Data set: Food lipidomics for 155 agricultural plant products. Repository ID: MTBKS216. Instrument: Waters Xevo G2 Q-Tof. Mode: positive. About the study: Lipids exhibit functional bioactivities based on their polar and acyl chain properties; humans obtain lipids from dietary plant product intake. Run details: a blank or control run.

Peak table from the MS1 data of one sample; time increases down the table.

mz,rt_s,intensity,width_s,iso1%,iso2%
191.075,403,2.4e2,2,-,-
519.291,403,1.8e2,2,-,-
142.126,404,2.6e2,2,-,-
871.564,404,1.7e2,2,-,-
251.189,405,2.7e2,2,-,-
199.167,405,2.6e2,2,-,-
188.202,405,1.6e2,2,-,-
155.123,405,4.3e2,1,-,-
171.137,405,3.1e2,3,-,-
167.034,406,2.9e2,3,-,-
206.158,406,3.8e2,1,-,-
129.106,406,3.1e2,3,-,-
338.345,406,2.6e2,3,-,-
142.129,406,2.1e2,2,-,-
301.217,407,4.3e2,2,-,-
450.355,407,3.5e2,4,-,-
279.157,407,2.4e2,3,-,-
125.107,407,2.4e2,1,-,-
156.140,407,2.1e2,1,-,-
427.380,407,6.0e2,3,-,-
183.151,407,5.7e2,3,-,-
151.124,407,3.6e2,2,-,-
199.173,407,3.3e2,3,-,-
209.084,407,4.1e2,2,-,-
714.504,408,1.7e2,2,-,-
171.149,408,4.0e2,2,-,-
139.125,408,4.8e2,4,-,-
215.017,408,3.3e2,1,-,-
392.278,409,3.1e2,2,-,-
207.159,409,2.9e2,4,-,-
219.170,409,2.7e2,4,-,-
155.118,409,2.7e2,1,-,-
414.272,409,2.0e2,3,-,-
171.156,409,2.1e2,2,-,-
517.294,410,2.1e2,2,-,-
280.163,410,1.7e2,4,-,-
158.156,410,2.1e2,2,-,-
427.362,410,3.2e2,3,-,-
198.164,410,2.4e2,1,-,-
167.032,410,4.9e2,2,-,-
137.109,410,3.6e2,2,-,-
129.103,410,3.5e2,8,-,-
427.386,411,3.4e2,2,-,-
155.115,411,2.8e2,2,-,-
171.148,411,5.9e2,3,-,-
188.951,411,5.3e2,2,-,-
301.212,411,3.4e2,4,-,-
114.094,411,1.9e2,4,-,-
248.169,411,1.8e2,1,-,-
413.265,411,1.7e2,3,-,-
165.143,411,1.6e2,2,-,-
199.170,412,2.1e2,2,-,-
908.256,412,5.3e2,4,-,-
139.124,412,4.0e2,2,-,-
137.104,412,3.1e2,3,-,-
245.139,412,2.0e2,1,-,-
906.229,413,3.5e2,2,-,-
419.317,413,1.7e2,6,-,-
139.129,413,2.9e2,1,-,-
519.285,413,1.8e2,1,-,-
907.269,413,4.3e2,4,-,-
167.038,413,3.9e2,4,-,-
199.177,413,2.6e2,2,-,-
338.338,414,4.1e2,3,-,-
158.152,414,1.7e2,2,-,-
173.084,414,2.0e2,2,-,-
187.128,414,1.7e2,1,-,-
156.137,415,2.4e2,3,-,-
152.130,415,2.2e2,2,-,-
219.178,415,1.9e2,3,-,-
207.156,415,1.6e2,2,-,-
906.243,415,2.6e2,2,-,-
413.260,415,2.3e2,1,-,-
128.113,416,1.9e2,1,-,-
151.126,416,4.3e2,4,-,-
111.096,416,2.4e2,3,-,-
392.283,416,2.2e2,2,-,-
129.100,416,4.3e2,2,-,-
301.221,416,4.0e2,3,-,-
142.124,416,3.1e2,5,-,-
171.141,416,3.0e2,3,-,-
428.380,416,1.8e2,8,-,-
183.150,417,4.3e2,2,-,-
128.108,417,3.7e2,2,-,-
155.122,417,2.8e2,2,-,-
165.137,417,2.3e2,3,-,-
237.116,417,1.6e2,2,-,-
219.172,417,3.5e2,2,-,-
209.082,417,3.3e2,2,-,-
279.161,417,2.7e2,2,-,-
309.230,417,2.0e2,2,-,-
251.129,417,2.2e2,2,-,-
427.382,418,5.3e2,2,-,-
170.151,418,1.7e2,2,-,-
183.147,418,3.3e2,3,-,-
151.119,418,2.7e2,2,-,-
137.108,418,1.9e2,2,-,-
207.155,418,5.5e2,1,-,-
338.347,418,4.1e2,6,-,-
450.359,418,3.4e2,3,-,-
